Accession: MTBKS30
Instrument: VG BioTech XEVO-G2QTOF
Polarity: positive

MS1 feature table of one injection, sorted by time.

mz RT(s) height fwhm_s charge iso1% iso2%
150.080 67 1.2e2 4 - - -
174.076 68 2.2e2 2 - - -
113.025 68 2.0e2 1 - - -
158.959 68 1.9e2 2 - - -
114.972 68 1.3e2 3 - - -
183.969 68 1.2e2 3 - - -
113.963 68 2.9e2 9 - - -
98.986 68 2.1e2 2 - - -
495.019 68 1.3e2 3 - - -
215.974 68 1.1e2 3 - - -
363.973 68 2.3e2 1 - - -
229.976 68 2.1e2 3 - - -
229.946 68 1.3e2 1 - - -
405.977 69 1.6e2 2 - - -
363.962 69 1.2e2 3 - - -
131.034 69 3.3e2 3 - - -
115.034 69 1.3e2 3 - - -
251.077 69 1.1e2 2 - - -
186.996 70 2.1e2 3 - - -
172.094 70 2.7e2 3 - - -
187.000 70 2.5e2 2 - - -
319.946 70 1.8e2 2 - - -
119.089 70 1.7e2 2 - - -
72.080 70 2.6e2 3 - - -
113.021 70 1.8e2 4 - - -
363.978 70 1.8e2 1 - - -
138.055 70 1.3e2 4 - - -
133.033 70 1.2e2 1 - - -
143.036 70 2.9e2 3 - - -
162.076 71 1.6e2 4 - - -
233.059 71 2.6e2 3 - - -
259.956 71 1.4e2 4 - - -
275.989 72 1.2e2 4 - - -
201.954 73 1.2e2 5 - - -
124.040 73 3.8e2 3 - - -
381.087 73 2.8e2 5 - - -
381.071 73 2.5e2 5 - - -
162.072 73 1.4e2 2 - - -
161.044 74 1.5e2 5 - - -
114.972 74 1.4e2 5 - - -
335.935 74 1.5e2 3 - - -
130.961 74 1.3e2 1 - - -
130.091 74 1.9e2 2 - - -
128.950 75 3.3e2 10 - - -
256.086 75 2.7e2 3 - - -
143.032 75 3.2e2 3 - - -
130.018 75 1.8e2 5 - - -
335.983 75 1.7e2 3 - - -
217.955 75 1.2e2 2 - - -
145.965 76 1.5e2 2 - - -
382.023 76 1.3e2 3 - - -
101.024 76 2.9e2 4 - - -
284.137 76 1.5e2 2 - - -
160.060 77 2.9e2 3 - - -
160.099 77 2.9e2 3 - - -
133.141 77 2.7e2 4 - - -
128.106 77 1.6e2 2 - - -
307.080 77 2.0e2 2 - - -
220.118 77 2.0e2 6 - - -
240.110 77 1.8e2 1 - - -
140.998 77 1.6e2 5 - - -
185.948 77 1.2e2 3 - - -
348.068 78 2.8e2 3 - - -
335.976 78 2.2e2 6 - - -
382.010 78 1.3e2 3 - - -
142.123 78 2.2e2 7 - - -
148.055 78 2.1e2 3 - - -
394.982 78 1.8e2 5 - - -
335.074 78 1.6e2 6 - - -
140.993 78 1.1e2 4 - - -
142.118 79 1.5e2 5 - - -
242.983 79 1.9e2 5 - - -
231.097 79 1.4e2 8 - - -
409.024 79 1.3e2 4 - - -
201.957 81 3.8e2 7 - - -
553.028 81 1.7e2 4 - - -
435.979 81 1.3e2 7 1 42 -
426.008 81 1.2e2 6 - - -
104.051 81 1.1e2 6 - - -
381.081 82 2.7e2 14 - - -
140.006 82 1.7e2 9 - - -
311.087 83 2.4e2 5 - - -
290.084 83 1.7e2 3 - - -
509.039 83 1.6e2 4 - - -
305.967 83 1.1e2 9 - - -
346.045 83 3.2e2 7 - - -
340.079 83 3.1e2 5 - - -
291.950 83 2.6e2 7 - - -
251.068 83 2.5e2 8 - - -
290.076 83 2.4e2 6 - - -
277.025 83 2.0e2 13 - - -
291.065 83 1.8e2 8 - - -
76.020 83 1.4e2 5 - - -
123.054 83 1.2e2 5 - - -
245.063 84 1.6e2 5 - - -
193.031 84 1.4e2 5 - - -
166.085 84 1.3e2 11 - - -
201.948 85 1.9e2 5 - - -
277.034 85 2.6e2 9 - - -
190.105 86 1.7e2 6 - - -
